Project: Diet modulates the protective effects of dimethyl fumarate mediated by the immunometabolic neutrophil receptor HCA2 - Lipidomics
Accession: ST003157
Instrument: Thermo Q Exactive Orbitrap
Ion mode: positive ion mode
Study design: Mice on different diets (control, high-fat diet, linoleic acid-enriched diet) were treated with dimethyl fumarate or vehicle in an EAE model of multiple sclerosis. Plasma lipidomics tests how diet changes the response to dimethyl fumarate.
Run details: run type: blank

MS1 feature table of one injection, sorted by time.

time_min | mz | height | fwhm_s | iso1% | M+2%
28.72 | 1090.812 | 2.1e4 | 19 | - | -
28.75 | 1261.772 | 2.4e4 | 49 | - | -
28.75 | 1142.807 | 2.2e4 | 19 | - | -
28.77 | 1057.822 | 3.5e4 | 216 | - | -
28.79 | 922.758 | 2.4e4 | 21 | - | -
28.81 | 558.904 | 2.4e4 | 99 | - | -
28.81 | 675.878 | 2.3e4 | 98 | - | -
28.84 | 966.830 | 2.2e4 | 16 | - | -
28.86 | 401.341 | 2.9e4 | 469 | - | -
28.88 | 966.783 | 2.5e4 | 37 | - | -
28.90 | 507.926 | 2.2e4 | 8 | - | -
28.92 | 496.908 | 2.3e4 | 15 | - | -
28.92 | 656.583 | 2.2e4 | 58 | - | -
28.95 | 686.440 | 5.3e4 | 817 | - | -
28.95 | 907.833 | 2.4e4 | 59 | - | -
28.97 | 1220.825 | 2.7e4 | 94 | - | -
29.01 | 1063.779 | 2.2e4 | 45 | - | -
29.10 | 1142.807 | 2.6e4 | 19 | - | -
29.12 | 1155.811 | 2.3e4 | 43 | - | -
29.12 | 394.347 | 2.2e4 | 117 | - | -
29.15 | 884.827 | 2.7e4 | 9 | - | -
29.19 | 922.758 | 2.4e4 | 30 | - | -
29.21 | 557.807 | 2.2e4 | 11 | - | -
29.28 | 576.523 | 2.3e4 | 116 | - | -
29.33 | 1396.755 | 2.5e4 | 75 | - | -
29.33 | 589.536 | 2.2e4 | 45 | - | -
29.33 | 717.859 | 2.2e4 | 83 | - | -
29.35 | 901.807 | 2.6e4 | 28 | - | -
29.37 | 1264.767 | 2.8e4 | 58 | - | -
29.37 | 845.804 | 2.2e4 | 97 | - | -
29.39 | 1318.740 | 2.2e4 | 12 | - | -
29.44 | 952.814 | 2.4e4 | 51 | - | -
29.44 | 604.554 | 2.2e4 | 73 | - | -
29.50 | 393.297 | 9.7e4 | 842 | - | -
29.53 | 581.494 | 4.1e4 | 835 | - | -
29.62 | 1125.806 | 3.1e4 | 137 | - | -
29.69 | 743.866 | 2.4e4 | 94 | - | -
29.71 | 1022.825 | 2.4e4 | 44 | - | -
29.74 | 1111.777 | 2.6e4 | 22 | - | -
29.74 | 867.878 | 2.3e4 | 31 | - | -
